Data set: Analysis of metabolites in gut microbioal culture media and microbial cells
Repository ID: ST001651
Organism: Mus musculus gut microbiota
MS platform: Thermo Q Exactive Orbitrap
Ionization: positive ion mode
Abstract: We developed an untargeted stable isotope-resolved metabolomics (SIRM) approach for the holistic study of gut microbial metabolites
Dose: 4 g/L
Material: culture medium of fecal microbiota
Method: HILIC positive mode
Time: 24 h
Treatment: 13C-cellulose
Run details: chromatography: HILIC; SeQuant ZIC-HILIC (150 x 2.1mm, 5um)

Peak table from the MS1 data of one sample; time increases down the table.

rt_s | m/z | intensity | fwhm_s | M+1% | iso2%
239 | 414.2335 | 4.9e5 | 9 | - | -
241 | 309.1472 | 5.5e6 | 7 | - | -
241 | 175.1075 | 5.0e6 | 9 | - | -
241 | 118.0323 | 4.9e6 | 10 | - | -
241 | 221.0917 | 4.8e6 | 9 | 13 | -
241 | 179.0562 | 4.7e6 | 9 | - | -
241 | 181.0631 | 4.1e6 | 10 | - | -
241 | 153.0657 | 3.6e6 | 10 | - | -
241 | 311.1538 | 3.3e6 | 7 | 22 | -
241 | 160.0425 | 3.1e6 | 11 | - | -
241 | 184.1079 | 2.8e6 | 10 | - | -
241 | 526.1954 | 2.3e6 | 14 | 22 | -
241 | 224.0914 | 2.3e6 | 10 | - | -
241 | 219.1241 | 2.0e6 | 10 | - | -
241 | 215.1024 | 2.0e6 | 24 | - | -
241 | 347.1918 | 1.9e6 | 11 | - | -
241 | 72.0451 | 1.9e6 | 9 | - | -
241 | 172.0966 | 1.6e6 | 13 | - | -
241 | 271.0234 | 1.5e6 | 9 | - | -
241 | 100.0219 | 1.5e6 | 9 | - | -
241 | 343.1605 | 1.4e6 | 11 | - | -
241 | 74.0518 | 1.4e6 | 9 | - | -
241 | 450.3639 | 1.1e6 | 9 | - | -
241 | 62.0519 | 1.1e6 | 9 | - | -
241 | 551.2927 | 1.1e6 | 14 | - | -
241 | 223.1111 | 1.0e6 | 7 | - | -
241 | 60.0453 | 9.4e5 | 9 | - | -
241 | 244.0127 | 9.2e5 | 7 | - | -
241 | 226.0981 | 8.3e5 | 9 | - | -
241 | 162.1033 | 8.3e5 | 11 | - | -
241 | 253.0673 | 8.1e5 | 7 | - | -
241 | 138.0549 | 8.0e5 | 7 | - | -
241 | 402.1680 | 7.9e5 | 16 | - | -
241 | 119.0163 | 7.3e5 | 7 | - | -
241 | 356.1916 | 7.3e5 | 11 | - | -
241 | 343.1317 | 7.2e5 | 6 | - | -
241 | 159.0221 | 6.0e5 | 7 | - | -
241 | 206.0807 | 5.9e5 | 7 | - | -
241 | 105.0008 | 5.5e5 | 7 | - | -
241 | 321.2014 | 5.0e5 | 6 | - | -
242 | 187.1075 | 2.1e6 | 29 | - | -
242 | 163.0527 | 2.1e6 | 14 | - | -
242 | 514.2857 | 2.0e6 | 14 | 20 | -
242 | 310.1506 | 2.0e6 | 7 | - | -
242 | 152.0341 | 1.9e6 | 9 | - | -
242 | 151.0806 | 1.5e6 | 9 | - | -
242 | 586.2857 | 1.5e6 | 10 | 25 | -
242 | 169.0606 | 1.4e6 | 9 | - | -
242 | 376.1859 | 1.3e6 | 24 | - | -
242 | 133.0989 | 9.2e5 | 6 | - | -
242 | 194.0922 | 8.7e5 | 9 | - | -
242 | 568.3077 | 8.6e5 | 17 | - | -
242 | 225.1174 | 8.5e5 | 6 | - | -
242 | 193.1081 | 7.6e5 | 9 | - | -
242 | 152.0841 | 7.5e5 | 7 | - | -
242 | 188.1391 | 6.7e5 | 9 | - | -
242 | 258.0902 | 6.5e5 | 10 | - | -
242 | 160.0878 | 6.5e5 | 9 | - | -
242 | 284.1235 | 6.1e5 | 9 | - | -
242 | 443.2488 | 5.3e5 | 10 | - | -
242 | 274.1754 | 5.2e5 | 7 | - | -
242 | 294.1443 | 5.1e5 | 9 | - | -
244 | 229.1179 | 2.3e6 | 27 | - | -
244 | 550.2607 | 2.3e6 | 16 | 23 | -
244 | 271.1070 | 1.5e6 | 10 | - | -
244 | 210.0870 | 7.0e5 | 9 | - | -
244 | 213.0653 | 6.3e5 | 11 | - | -
244 | 232.1288 | 5.1e5 | 11 | - | -
245 | 237.1229 | 5.0e6 | 10 | 13 | -
245 | 213.0867 | 1.6e6 | 17 | - | -
245 | 150.0912 | 7.1e5 | 14 | - | -
245 | 226.1377 | 6.2e5 | 9 | - | -
245 | 266.0588 | 5.7e5 | 10 | - | -
245 | 246.1807 | 4.9e5 | 20 | - | -
245 | 250.0930 | 4.6e5 | 30 | - | -
247 | 301.1289 | 5.5e6 | 9 | 18 | -
247 | 228.1703 | 3.8e6 | 10 | 9 | -
247 | 88.0220 | 3.6e6 | 11 | - | -
247 | 604.2961 | 1.8e6 | 11 | 32 | -
247 | 136.0227 | 1.5e6 | 11 | - | -
247 | 202.1071 | 1.1e6 | 13 | - | -
247 | 358.1963 | 1.0e6 | 26 | - | -
247 | 223.1277 | 1.0e6 | 11 | - | -
247 | 177.0949 | 9.6e5 | 11 | - | -
247 | 89.0254 | 8.3e5 | 11 | - | -
247 | 225.0803 | 7.6e5 | 13 | - | -
247 | 113.0347 | 7.2e5 | 6 | - | -
247 | 417.2810 | 7.0e5 | 7 | - | -
247 | 225.1343 | 6.8e5 | 10 | - | -
247 | 251.1023 | 6.6e5 | 9 | - | -
247 | 224.1315 | 6.5e5 | 7 | - | -
247 | 170.0922 | 6.3e5 | 17 | - | -
247 | 204.0435 | 5.8e5 | 6 | - | -
247 | 192.0877 | 5.0e5 | 6 | - | -
247 | 382.1963 | 4.8e5 | 9 | - | -
248 | 343.1967 | 2.8e6 | 24 | - | -
248 | 182.1117 | 1.6e6 | 11 | - | -
248 | 186.1235 | 1.1e6 | 27 | - | -
248 | 124.0394 | 1.0e6 | 19 | - | -
248 | 242.1016 | 5.4e5 | 9 | - | -
248 | 146.1650 | 4.8e5 | 6 | - | -
249 | 180.1049 | 3.7e6 | 11 | 19 | -
249 | 132.0964 | 2.0e6 | 21 | - | -
249 | 132.0935 | 1.1e6 | 11 | - | -
249 | 314.0798 | 8.2e5 | 17 | - | -
249 | 279.0461 | 6.1e5 | 17 | - | -
251 | 132.0657 | 3.4e6 | 10 | - | -
251 | 183.0333 | 2.4e6 | 10 | - | -
251 | 272.1234 | 1.3e6 | 13 | - | -
251 | 358.1599 | 1.2e6 | 10 | - | -
251 | 578.2801 | 7.7e5 | 24 | 51 | -
251 | 175.0534 | 7.7e5 | 20 | - | -
251 | 439.2175 | 7.7e5 | 11 | - | -
251 | 555.2434 | 6.7e5 | 9 | - | -
251 | 177.9989 | 6.4e5 | 13 | - | -
251 | 445.1743 | 5.7e5 | 16 | - | -
251 | 561.2027 | 5.7e5 | 11 | - | -
251 | 473.1434 | 5.0e5 | 9 | - | -
251 | 527.2156 | 5.0e5 | 14 | - | -
251 | 253.1000 | 4.6e5 | 16 | - | -
252 | 302.1492 | 5.3e6 | 10 | 21 | -
252 | 90.0554 | 3.4e6 | 10 | - | -
252 | 246.1443 | 3.3e6 | 11 | 10 | -
252 | 230.0478 | 3.1e6 | 9 | - | -
252 | 593.2668 | 3.0e6 | 13 | 25 | -
252 | 196.0458 | 2.0e6 | 11 | - | -
252 | 114.0551 | 1.8e6 | 17 | - | -
252 | 198.0525 | 1.8e6 | 11 | - | -
252 | 259.1106 | 1.2e6 | 13 | - | -
252 | 214.0606 | 1.2e6 | 6 | - | -
252 | 307.0344 | 1.1e6 | 11 | - | -
252 | 287.1165 | 1.0e6 | 10 | - | -
252 | 352.1605 | 1.0e6 | 11 | - | -
252 | 189.0690 | 9.9e5 | 10 | - | -
252 | 342.0492 | 9.6e5 | 9 | - | -
252 | 196.0095 | 8.8e5 | 9 | - | -
252 | 326.1154 | 5.6e5 | 7 | - | -
252 | 357.0598 | 5.5e5 | 9 | - | -
252 | 271.1304 | 5.3e5 | 6 | - | -
252 | 319.1314 | 4.8e5 | 13 | - | -
252 | 204.0145 | 4.8e5 | 9 | - | -
254 | 117.0562 | 4.5e6 | 7 | - | -
254 | 156.0653 | 4.3e6 | 19 | - | -
254 | 300.1184 | 3.3e6 | 9 | 10 | -
254 | 205.1180 | 3.2e6 | 13 | - | -
254 | 245.0951 | 2.8e6 | 9 | 12 | 11
254 | 245.9740 | 2.6e6 | 10 | - | -
254 | 244.0746 | 2.3e6 | 9 | - | -
254 | 212.0485 | 2.2e6 | 11 | - | -
254 | 293.0881 | 1.8e6 | 9 | - | -
254 | 203.1023 | 1.7e6 | 13 | - | -
254 | 260.0694 | 1.7e6 | 10 | - | -
254 | 702.3649 | 1.4e6 | 13 | 39 | -
254 | 227.1134 | 1.4e6 | 20 | - | -
254 | 678.3186 | 1.4e6 | 34 | 35 | -
254 | 186.1123 | 1.3e6 | 10 | - | -
254 | 229.0401 | 1.3e6 | 9 | - | -
254 | 200.0919 | 1.2e6 | 16 | - | -
254 | 206.0557 | 1.1e6 | 9 | - | -
254 | 303.1002 | 1.1e6 | 10 | - | -
254 | 234.1331 | 1.1e6 | 10 | - | -
254 | 305.1699 | 9.6e5 | 17 | - | -
254 | 507.2551 | 9.5e5 | 13 | - | -
254 | 217.0715 | 9.5e5 | 10 | - | -
254 | 208.0635 | 9.1e5 | 19 | - | -
254 | 273.1200 | 8.4e5 | 13 | - | -
254 | 322.0882 | 8.2e5 | 16 | - | -
254 | 243.0430 | 8.0e5 | 10 | - | -
254 | 281.1238 | 7.8e5 | 11 | - | -
254 | 291.1003 | 7.6e5 | 14 | - | -
254 | 271.0853 | 7.4e5 | 9 | - | -
254 | 215.0482 | 7.3e5 | 21 | - | -
254 | 269.1238 | 7.0e5 | 14 | - | -
254 | 236.0581 | 7.0e5 | 14 | - | -
254 | 289.1210 | 6.9e5 | 10 | - | -
254 | 440.1475 | 6.8e5 | 10 | - | -
254 | 301.1386 | 6.4e5 | 13 | - | -
254 | 242.0952 | 6.1e5 | 13 | - | -
254 | 175.0863 | 6.1e5 | 6 | - | -
254 | 224.1026 | 6.1e5 | 13 | - | -
254 | 360.2119 | 5.8e5 | 16 | - | -
254 | 293.1125 | 5.2e5 | 20 | - | -
254 | 198.0871 | 5.1e5 | 13 | - | -
254 | 269.1063 | 5.0e5 | 11 | - | -
254 | 275.1052 | 4.7e5 | 6 | - | -
254 | 245.1127 | 4.7e5 | 20 | - | -
254 | 338.1815 | 4.7e5 | 11 | - | -
254 | 275.1596 | 4.6e5 | 14 | - | -
254 | 227.0481 | 4.5e5 | 9 | - | -
255 | 81.0453 | 3.7e6 | 10 | - | -
255 | 230.1447 | 3.5e6 | 11 | - | -
255 | 78.9677 | 3.1e6 | 19 | - | -
255 | 183.0913 | 2.6e6 | 16 | - | -
255 | 174.0759 | 2.1e6 | 19 | - | -
255 | 185.1282 | 2.0e6 | 11 | - | -
255 | 170.0102 | 1.7e6 | 21 | - | -
255 | 185.1071 | 1.6e6 | 17 | - | -
255 | 120.0115 | 1.5e6 | 19 | - | -
255 | 211.1187 | 1.5e6 | 10 | - | -
255 | 207.1124 | 1.4e6 | 19 | - | -
